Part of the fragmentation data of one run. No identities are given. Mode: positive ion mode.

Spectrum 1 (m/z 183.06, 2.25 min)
<mz_array>160.043 159.969 155.974 141.977 141.959 139.982 131.974 118.065 114.037 113.964 105.034</mz_array>
<intensity_array>6.5 20.6 3.9 16.3 27.7 2.9 22.2 2.8 11.5 100.0 9.3</intensity_array>

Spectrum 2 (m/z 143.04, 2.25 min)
<mz_array>125.096 120.024 119.961 118.963 117.966 116.967 114.966 113.964 107.086 102.014 101.950</mz_array>
<intensity_array>7.9 100.0 2.1 3.9 6.7 2.8 8.5 3.2 3.0 15.4 2.4</intensity_array>

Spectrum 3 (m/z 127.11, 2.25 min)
<mz_array>127.112 116.966 109.101 109.065</mz_array>
<intensity_array>27.0 69.5 100.0 40.8</intensity_array>

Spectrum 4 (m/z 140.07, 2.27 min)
<mz_array>140.068 116.966</mz_array>
<intensity_array>10.9 100.0</intensity_array>

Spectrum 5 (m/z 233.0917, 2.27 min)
<mz_array>233.093 222.903 219.076 216.066 205.097 201.066 188.070 178.086 176.070 174.079 173.071 160.043 157.076 156.044 146.060 145.076 144.080 132.045 130.065 118.065 116.049 104.050 102.055</mz_array>
<intensity_array>53.2 3.7 40.1 14.3 100.0 15.0 2.3 2.5 7.5 28.7 100.0 3.0 3.7 2.1 10.8 45.0 3.0 12.9 11.1 45.9 6.9 2.7 8.1</intensity_array>

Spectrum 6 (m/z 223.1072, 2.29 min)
<mz_array>206.081 199.996 178.086 149.023 146.060 118.065 106.065</mz_array>
<intensity_array>19.1 2.6 100.0 4.7 4.9 15.3 34.6</intensity_array>

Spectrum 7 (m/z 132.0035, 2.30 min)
<mz_array>132.004 122.019 113.964 104.009</mz_array>
<intensity_array>3.5 100.0 52.3 4.4</intensity_array>

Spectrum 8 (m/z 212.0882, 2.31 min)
<mz_array>206.081 201.919 201.066 178.085 173.070 160.043 143.065 114.037 106.065</mz_array>
<intensity_array>23.9 8.5 7.7 8.8 6.0 100.0 6.2 29.4 10.6</intensity_array>

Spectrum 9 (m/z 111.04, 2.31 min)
<mz_array>107.729</mz_array>
<intensity_array>100.0</intensity_array>

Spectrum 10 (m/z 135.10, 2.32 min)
<mz_array>107.086 107.049 104.976</mz_array>
<intensity_array>100.0 33.7 7.6</intensity_array>

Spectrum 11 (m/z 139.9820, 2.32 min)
<mz_array>139.982 116.966</mz_array>
<intensity_array>89.3 100.0</intensity_array>

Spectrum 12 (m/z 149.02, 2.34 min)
<mz_array>149.023 138.986 131.049 130.966 130.109 125.962 121.101 121.039 121.028 115.970 107.950 107.086 105.034 103.055</mz_array>
<intensity_array>100.0 2.0 5.2 3.0 0.5 0.6 2.1 2.3 16.9 4.1 1.1 0.8 18.7 0.5</intensity_array>

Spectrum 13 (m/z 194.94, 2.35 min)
<mz_array>194.943 177.164 176.933 170.971 163.075 163.039 153.948 150.866 149.945 137.116 136.048 135.137 135.044 133.972 121.101 109.959</mz_array>
<intensity_array>100.0 12.1 4.7 3.3 4.5 4.6 3.2 3.0 3.1 7.1 6.8 4.0 4.6 2.7 2.8 18.1</intensity_array>

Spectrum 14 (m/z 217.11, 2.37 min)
<mz_array>206.936 193.947 173.081 155.070 129.070 129.054 111.044 101.060</mz_array>
<intensity_array>17.5 100.0 72.8 64.1 9.2 5.1 43.4 6.1</intensity_array>

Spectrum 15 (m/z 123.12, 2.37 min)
<mz_array>123.117 118.035 117.966 116.966 105.034 100.025</mz_array>
<intensity_array>97.6 18.3 83.7 26.0 8.4 100.0</intensity_array>

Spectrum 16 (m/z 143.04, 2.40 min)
<mz_array>132.976 125.096 120.024 118.963 117.966 107.085 102.013 101.950</mz_array>
<intensity_array>2.2 8.6 100.0 2.3 5.9 2.8 13.4 5.3</intensity_array>

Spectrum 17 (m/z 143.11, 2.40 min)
<mz_array>143.107 125.096 120.024 119.961 118.963 117.966 116.966 114.966 113.964 107.085 102.013 101.950</mz_array>
<intensity_array>10.8 12.1 100.0 2.5 2.9 7.8 2.7 7.9 2.7 3.0 15.2 3.1</intensity_array>

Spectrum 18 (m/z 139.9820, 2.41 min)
<mz_array>139.982 116.966</mz_array>
<intensity_array>91.2 100.0</intensity_array>

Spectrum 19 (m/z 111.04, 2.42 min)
<mz_array>106.004</mz_array>
<intensity_array>100.0</intensity_array>

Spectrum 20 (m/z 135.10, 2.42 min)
<mz_array>107.086 107.050 105.070</mz_array>
<intensity_array>100.0 25.3 5.4</intensity_array>

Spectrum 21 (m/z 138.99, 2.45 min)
<mz_array>121.101 121.029 115.970 113.964</mz_array>
<intensity_array>4.2 10.2 100.0 2.3</intensity_array>

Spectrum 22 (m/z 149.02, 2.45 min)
<mz_array>149.023 138.986 131.049 130.967 121.101 121.040 121.028 115.970 111.044 107.951 107.086 105.034</mz_array>
<intensity_array>100.0 2.0 5.7 2.7 3.0 2.1 14.1 3.6 0.9 1.1 0.7 18.5</intensity_array>

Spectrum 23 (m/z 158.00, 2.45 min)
<mz_array>158.003 125.003 106.992</mz_array>
<intensity_array>4.2 100.0 78.1</intensity_array>

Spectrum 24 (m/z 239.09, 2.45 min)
<mz_array>239.089 218.929 215.964 200.918 192.948 146.164 105.034</mz_array>
<intensity_array>100.0 19.4 24.3 26.7 40.0 5.3 8.6</intensity_array>

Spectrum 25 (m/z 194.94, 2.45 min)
<mz_array>194.943 177.164 176.933 167.070 163.076 153.948 150.075 136.047 135.044 121.101 109.959</mz_array>
<intensity_array>100.0 12.0 13.5 4.1 5.7 5.1 3.2 6.2 4.2 3.1 20.2</intensity_array>

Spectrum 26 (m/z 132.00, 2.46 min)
<mz_array>122.019 113.964 104.009</mz_array>
<intensity_array>100.0 59.2 9.9</intensity_array>

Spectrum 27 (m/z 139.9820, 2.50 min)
<mz_array>139.982 116.966</mz_array>
<intensity_array>95.6 100.0</intensity_array>

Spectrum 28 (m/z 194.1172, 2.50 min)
<mz_array>194.117 170.973 164.011 156.957 152.963 142.978 141.970 136.112 135.044 118.954 116.966 107.049</mz_array>
<intensity_array>100.0 33.3 1.2 1.7 1.4 12.4 18.8 14.6 39.9 1.8 2.3 2.4</intensity_array>

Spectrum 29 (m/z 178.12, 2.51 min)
<mz_array>178.122 172.952 155.056 154.969 154.941 154.164 136.931 119.049</mz_array>
<intensity_array>100.0 14.3 1.6 6.9 3.1 1.5 2.1 33.1</intensity_array>

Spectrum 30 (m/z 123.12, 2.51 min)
<mz_array>123.117 118.035 117.966 116.966 105.034 100.025</mz_array>
<intensity_array>100.0 11.0 74.0 36.3 17.1 95.8</intensity_array>

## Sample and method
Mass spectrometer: qExactive
Run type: blank
Method: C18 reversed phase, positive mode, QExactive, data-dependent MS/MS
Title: Fermentation Festival Samples GNPS
MassIVE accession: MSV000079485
